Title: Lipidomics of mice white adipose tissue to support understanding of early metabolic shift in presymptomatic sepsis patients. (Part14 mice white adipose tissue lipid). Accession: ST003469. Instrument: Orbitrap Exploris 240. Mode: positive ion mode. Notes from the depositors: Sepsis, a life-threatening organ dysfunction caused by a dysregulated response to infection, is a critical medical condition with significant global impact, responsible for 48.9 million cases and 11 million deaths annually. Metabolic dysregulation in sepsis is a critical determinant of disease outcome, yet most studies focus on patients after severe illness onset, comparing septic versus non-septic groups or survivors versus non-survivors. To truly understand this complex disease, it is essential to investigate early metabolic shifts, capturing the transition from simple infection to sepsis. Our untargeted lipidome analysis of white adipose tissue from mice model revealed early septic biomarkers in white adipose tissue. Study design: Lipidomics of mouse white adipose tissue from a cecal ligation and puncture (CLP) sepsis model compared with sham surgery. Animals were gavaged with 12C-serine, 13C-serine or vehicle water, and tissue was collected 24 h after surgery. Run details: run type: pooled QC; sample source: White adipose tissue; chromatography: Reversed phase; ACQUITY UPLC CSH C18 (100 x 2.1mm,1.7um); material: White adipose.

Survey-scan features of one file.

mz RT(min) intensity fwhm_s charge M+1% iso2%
752.559 11.92 8.3e6 13 1 48 13
984.237 12.07 2.5e7 12 1 93 87
1012.268 12.11 1.0e7 9 1 92 88
908.239 12.15 8.0e6 12 1 83 74
1044.204 12.21 1.2e7 12 1 95 93
684.203 12.26 3.7e7 10 1 64 50
788.616 12.51 6.1e7 14 1 49 14
892.299 12.54 3.5e8 11 1 83 72
920.329 12.54 1.2e7 12 1 86 72
908.239 12.64 3.3e7 12 1 85 79
1012.268 12.72 9.6e6 13 1 92 83
1040.299 12.76 1.6e7 12 1 101 93
610.541 12.78 1.1e7 12 1 43 10
984.237 13.07 5.8e7 8 1 91 88
1100.266 13.08 8.2e6 8 1 95 92
610.541 13.11 2.6e8 5 1 42 9
615.496 13.11 7.2e7 6 1 41 9
631.470 13.11 2.1e7 6 1 41 13
575.503 13.11 1.2e7 5 1 38 9
313.274 13.11 8.9e6 5 1 25 -
1208.003 13.12 1.7e7 5 1 79 34
774.253 13.13 8.1e7 4 1 75 61
667.177 13.13 2.9e7 4 1 66 49
757.227 13.13 2.0e7 4 1 74 63
1128.370 13.17 9.1e7 5 1 106 102
1100.338 13.17 3.9e7 5 1 95 103
1115.350 13.17 2.1e7 5 1 85 58
1074.185 13.17 1.3e7 5 1 56 -
1113.334 13.17 8.6e6 5 - - -
1072.308 13.19 2.5e9 4 1 103 101
202.078 13.19 4.3e7 5 1 12 -
1114.351 13.19 1.9e7 5 - - -
1073.155 13.19 1.8e7 5 1 87 63
1093.236 13.19 1.8e7 3 1 104 82
1073.460 13.19 1.7e7 4 1 95 61
1073.430 13.19 1.5e7 5 1 74 51
355.070 13.19 1.2e7 4 1 26 23
203.086 13.19 1.0e7 5 - - -
359.029 13.19 1.0e7 5 1 29 -
299.062 13.19 9.2e6 5 - - -
1038.271 13.20 1.4e7 4 1 75 -
1037.269 13.20 1.0e7 3 - - -
268.978 13.20 8.4e6 4 - - -
746.570 13.21 2.0e7 5 1 44 14
984.237 13.22 7.6e7 8 1 93 83
1040.300 13.22 2.9e7 5 1 97 91
967.211 13.22 1.6e7 4 1 90 101
337.274 13.22 7.5e6 4 - - -
636.556 13.23 5.4e8 4 1 43 9
848.272 13.23 1.7e8 3 1 77 68
641.512 13.23 9.3e7 4 1 42 11
657.485 13.23 2.4e7 5 1 47 17
1260.034 13.23 1.9e7 4 1 96 46
601.519 13.23 1.7e7 4 1 43 -
1059.257 13.23 1.6e7 4 1 90 53
619.530 13.23 1.5e7 4 1 43 -
1058.255 13.23 1.3e7 4 - - -
339.289 13.23 7.9e6 4 1 22 -
664.587 13.24 1.6e7 3 1 42 -
678.603 13.24 8.2e6 4 1 41 -
632.525 13.27 1.3e7 5 1 42 10
774.253 13.29 1.3e7 3 1 76 59
622.541 13.35 7.6e6 5 1 43 -
908.239 13.37 2.8e7 4 1 89 76
1044.204 13.38 5.0e7 5 1 97 95
1100.267 13.38 2.6e7 5 1 97 98
829.680 13.38 8.6e6 5 1 56 19
1135.255 13.40 3.7e7 6 1 101 -
1138.252 13.40 1.5e7 6 - - -
758.222 13.40 1.4e7 4 1 68 58
1190.316 13.40 1.2e7 6 - - -
1072.234 13.40 1.0e7 5 1 96 94
1193.316 13.40 9.4e6 6 - - -
1194.221 13.42 1.3e7 23 1 108 -
744.206 13.42 1.3e7 4 1 72 57
924.270 13.43 2.1e7 4 1 93 76
848.272 13.48 7.3e6 6 1 85 66
786.308 13.49 4.2e7 3 1 71 51
1026.284 13.49 1.4e7 5 1 82 83
991.185 13.49 7.9e6 4 1 62 38
990.191 13.49 7.5e6 4 - - -
984.237 13.50 1.6e8 5 1 93 86
1040.298 13.50 4.0e7 4 1 97 88
1012.267 13.50 1.9e7 4 1 85 80
967.212 13.50 9.2e6 3 1 96 85
704.583 13.52 4.6e7 3 1 46 13
760.645 13.52 9.4e6 3 1 55 15
924.270 13.53 1.4e8 3 1 87 78
709.539 13.53 1.3e7 3 1 43 9
817.193 13.53 8.9e6 3 1 75 66
952.301 13.53 8.9e6 3 1 91 83
980.333 13.53 7.8e6 3 1 87 74
966.317 13.57 9.7e8 3 1 91 82
1022.379 13.57 2.3e7 3 1 94 83
994.348 13.57 1.5e7 3 1 83 77
1038.320 13.57 1.4e7 3 1 88 -
1009.363 13.57 7.3e6 3 1 81 -
982.257 13.58 6.4e7 3 1 95 -
892.298 13.58 1.0e7 3 1 81 65
813.684 13.59 4.9e7 5 1 61 18
202.078 13.61 4.4e7 5 1 15 -
1175.357 13.61 3.4e7 4 1 85 62
1148.494 13.61 1.7e7 4 - - -
1147.496 13.61 1.4e7 3 - - -
1146.327 13.62 2.1e9 4 1 110 -
1203.390 13.62 1.4e8 4 1 93 72
1202.389 13.62 1.2e8 4 - - -
1174.357 13.62 2.9e7 4 - - -
1188.367 13.62 2.0e7 4 1 104 82
1148.157 13.62 1.7e7 4 - - -
1167.255 13.62 1.4e7 4 1 87 94
1147.158 13.62 1.4e7 4 - - -
1148.191 13.62 1.3e7 3 - - -
1148.460 13.62 1.1e7 4 - - -
203.086 13.62 1.1e7 5 - - -
359.029 13.62 1.1e7 5 1 38 24
1112.288 13.62 9.1e6 3 1 90 75
1111.289 13.62 7.9e6 3 - - -
355.070 13.62 7.6e6 6 - - -
787.669 13.64 3.5e7 5 1 48 15
790.632 13.64 8.2e6 5 1 56 -
758.222 13.65 7.0e7 3 1 71 58
924.270 13.65 3.2e7 4 1 84 84
1134.255 13.66 3.6e7 6 1 110 106
1190.312 13.66 2.2e7 5 1 109 109
591.496 13.66 1.3e7 3 1 39 -
586.541 13.66 8.3e6 3 1 46 -
814.284 13.66 8.1e6 3 1 74 63
636.556 13.67 1.2e7 5 1 46 -
666.567 13.68 2.0e7 4 1 42 11
1132.274 13.68 1.0e7 4 1 106 -
684.239 13.68 8.8e6 4 1 62 48
730.598 13.69 3.8e7 4 1 48 14
742.281 13.69 2.3e7 4 1 65 50
735.553 13.69 1.2e7 4 - - -
1442.257 13.69 8.4e6 5 1 140 -
1386.193 13.70 1.3e7 6 1 128 -
612.556 13.71 8.4e7 4 1 42 9
617.512 13.71 4.2e7 4 1 38 9
1212.034 13.71 1.6e7 3 1 81 36
633.486 13.71 1.2e7 4 1 39 13
577.519 13.71 7.4e6 4 1 49 12
922.291 13.74 1.5e8 3 1 86 -
1353.207 13.74 2.6e7 3 1 105 81
1296.143 13.74 2.0e7 3 1 117 -
1352.206 13.74 1.9e7 3 - - -
704.583 13.74 1.6e7 4 1 49 14
718.598 13.74 1.2e7 4 1 47 -
662.572 13.74 8.4e6 4 1 42 -
980.333 13.76 1.3e7 4 1 84 74
638.572 13.77 1.5e8 4 1 44 10
926.270 13.77 1.1e8 3 1 55 29
643.527 13.77 4.4e7 4 1 39 10
659.501 13.77 1.3e7 5 1 44 16
1264.066 13.77 1.2e7 3 1 89 38
889.233 13.77 7.9e6 4 - - -
339.289 13.77 7.9e6 6 1 26 -
603.534 13.77 7.8e6 4 1 37 -
890.234 13.77 7.7e6 4 1 87 48
952.302 13.77 7.6e6 4 1 84 68
684.556 13.78 1.8e7 3 1 50 13
1058.256 13.80 9.9e6 6 1 104 98
718.598 13.82 1.4e7 3 1 50 14
622.541 13.82 8.6e6 5 1 43 13
1087.161 13.83 1.2e7 3 1 95 69
1086.160 13.83 1.1e7 3 - - -
1236.177 13.85 6.3e7 8 1 118 -
1176.210 13.85 5.9e7 5 1 114 -
1292.240 13.85 3.3e7 4 1 120 -
1075.288 13.85 2.9e7 4 1 93 67
1074.288 13.85 2.6e7 4 - - -
1232.273 13.85 2.6e7 5 1 113 -
1264.206 13.85 8.2e6 4 1 115 95
692.583 13.85 7.9e6 8 1 43 12
1279.224 13.85 7.5e6 4 1 103 72
664.588 13.87 2.9e7 4 1 47 12
669.543 13.87 1.0e7 4 1 46 11
1026.193 13.88 9.0e7 4 1 98 95
1132.348 13.92 1.3e7 5 - - -
1078.285 13.92 9.3e6 5 - - -
1220.346 13.93 1.6e9 4 1 118 -
1276.408 13.93 1.0e8 4 1 127 -
202.078 13.93 3.1e7 5 1 10 -
1248.374 13.93 1.9e7 5 1 108 -
1262.384 13.93 1.6e7 5 1 101 106
1241.274 13.93 1.5e7 3 1 102 -
1221.161 13.93 1.4e7 3 1 97 65
1222.530 13.93 1.4e7 4 - - -
1222.197 13.93 1.3e7 3 - - -
1221.198 13.93 1.2e7 3 3 116 -
1221.493 13.93 9.6e6 3 1 83 -
203.086 13.93 7.3e6 5 - - -
801.684 13.94 1.6e7 5 1 50 16
1118.242 13.94 8.8e6 4 1 65 42
1116.243 13.94 7.3e6 4 1 101 -
1136.253 13.95 1.9e7 5 1 70 40
1191.317 13.95 1.7e7 5 1 96 72
1190.315 13.95 1.4e7 5 - - -
1384.289 13.96 1.1e7 5 1 75 -
1040.336 13.98 6.2e8 4 1 96 93
